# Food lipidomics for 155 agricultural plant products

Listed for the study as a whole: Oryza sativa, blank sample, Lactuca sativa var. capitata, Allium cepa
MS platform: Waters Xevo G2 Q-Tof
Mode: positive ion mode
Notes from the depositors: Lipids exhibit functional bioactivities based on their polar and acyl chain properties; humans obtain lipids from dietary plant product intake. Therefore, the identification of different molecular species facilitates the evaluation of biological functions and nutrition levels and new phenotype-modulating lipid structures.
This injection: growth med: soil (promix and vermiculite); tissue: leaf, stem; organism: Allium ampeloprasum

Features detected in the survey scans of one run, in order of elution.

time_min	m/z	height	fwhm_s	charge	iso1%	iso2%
1.88	618.4202	9.2e2	5	-	-	-
1.88	520.3311	7.2e2	2	-	-	-
1.88	743.4669	5.7e2	3	-	-	-
1.88	1351.3954	4.8e2	1	-	-	-
1.88	356.3140	3.6e2	3	-	-	-
1.88	641.4425	3.2e2	2	-	-	-
1.88	774.5203	3.2e2	2	-	-	-
1.88	376.2740	3.1e2	2	-	-	-
1.88	267.1562	4.8e2	1	-	-	-
1.88	615.2331	4.5e2	1	1	42	-
1.88	839.5542	4.3e2	4	-	-	-
1.88	585.4220	3.9e2	2	-	-	-
1.88	804.4874	3.2e2	2	-	-	-
1.88	775.4921	2.8e2	2	-	-	-
1.88	837.5164	6.3e2	3	-	-	-
1.88	843.4920	6.2e2	2	-	-	-
1.88	781.4714	4.4e2	3	-	-	-
1.88	363.3112	3.8e2	3	-	-	-
1.88	111.0934	3.2e2	2	-	-	-
1.89	433.3294	2.7e2	1	-	-	-
1.89	779.4366	5.2e2	3	-	-	-
1.89	330.3016	4.9e2	1	-	-	-
1.89	843.4602	3.7e2	2	-	-	-
1.89	785.4605	2.9e2	3	-	-	-
1.90	188.9594	1.1e3	6	-	-	-
1.90	774.5012	1.0e3	4	1	58	-
1.90	616.4057	5.2e2	2	-	-	-
1.90	696.4606	3.6e2	3	-	-	-
1.90	780.4615	3.3e2	2	-	-	-
1.90	761.3781	2.8e2	3	-	-	-
1.90	623.4342	2.7e2	2	-	-	-
1.90	618.4382	7.1e2	3	-	-	-
1.90	363.3145	3.7e2	5	-	-	-
1.91	454.2975	1.3e3	2	-	-	-
1.91	874.5143	3.7e2	4	1	57	-
1.91	561.3721	2.7e2	3	-	-	-
1.91	131.0527	2.7e2	2	-	-	-
1.92	454.2870	1.4e3	4	-	-	-
1.92	523.3619	1.0e3	4	-	-	-
1.92	602.4295	8.1e2	5	-	-	-
1.92	520.3524	6.4e2	3	-	-	-
1.92	309.2264	4.7e2	3	-	-	-
1.92	786.5061	3.2e2	4	-	-	-
1.93	779.4704	5.3e2	3	-	-	-
1.93	190.9545	5.1e2	4	-	-	-
1.93	583.4149	5.0e2	3	-	-	-
1.93	836.5253	6.7e2	3	-	-	-
1.93	774.5167	6.0e2	3	-	-	-
1.93	676.4308	4.4e2	4	-	-	-
1.93	363.3075	3.3e2	3	-	-	-
1.94	879.4794	3.0e2	4	-	-	-
1.94	838.5365	5.1e2	2	-	-	-
1.94	520.3303	4.9e2	2	-	-	-
1.94	673.4164	4.5e2	2	-	-	-
1.94	319.2832	4.3e2	5	-	-	-
1.94	300.2840	4.0e2	4	-	-	-
1.94	839.5274	2.9e2	4	-	-	-
1.95	344.3123	9.8e2	2	-	-	-
1.95	741.4578	6.7e2	2	-	-	-
1.95	600.4137	5.3e2	4	-	-	-
1.95	676.4524	8.8e2	5	1	40	-
1.96	147.9345	9.2e2	4	-	-	-
1.96	634.4028	6.7e2	1	-	-	-
1.96	149.9346	6.5e2	3	-	-	-
1.96	760.4942	4.7e2	2	-	-	-
1.96	615.4047	2.7e2	3	-	-	-
1.96	353.2723	5.5e2	4	-	-	-
1.96	190.9606	5.3e2	6	-	-	-
1.96	600.4253	5.1e2	2	-	-	-
1.96	301.2188	4.5e2	2	-	-	-
1.96	840.5265	4.3e2	3	-	-	-
1.96	654.4394	3.6e2	2	-	-	-
1.96	167.1066	3.6e2	2	-	-	-
1.96	1000.6088	3.1e2	1	-	-	-
1.97	745.4234	5.4e2	2	-	-	-
1.97	144.9833	4.9e2	3	-	-	-
1.97	149.0229	4.6e2	6	-	-	-
1.97	392.2734	3.9e2	3	-	-	-
1.97	712.4868	3.9e2	3	-	-	-
1.97	859.4822	3.7e2	4	-	-	-
1.97	619.4271	9.0e2	2	-	-	-
1.97	394.2882	8.3e2	1	-	-	-
1.97	742.4721	7.8e2	5	-	-	-
1.97	1013.3285	5.4e2	2	-	-	-
1.97	149.0286	5.1e2	2	-	-	-
1.97	746.4355	4.7e2	1	-	-	-
1.97	741.4722	4.1e2	3	-	-	-
1.97	748.4346	3.1e2	2	-	-	-
1.98	676.4660	6.3e2	5	-	-	-
1.98	691.4081	5.2e2	2	-	-	-
1.98	1017.0656	3.5e2	1	-	-	-
1.98	635.3950	3.3e2	2	-	-	-
1.98	634.4113	1.2e3	2	1	36	-
1.98	670.4369	4.9e2	2	-	-	-
1.98	702.4641	4.9e2	4	-	-	-
1.98	584.4154	4.3e2	1	-	-	-
1.98	585.4291	4.0e2	4	-	-	-
1.98	633.4127	3.3e2	1	-	-	-
1.98	686.4568	9.3e2	2	-	-	-
1.99	1013.8155	5.5e2	2	-	-	-
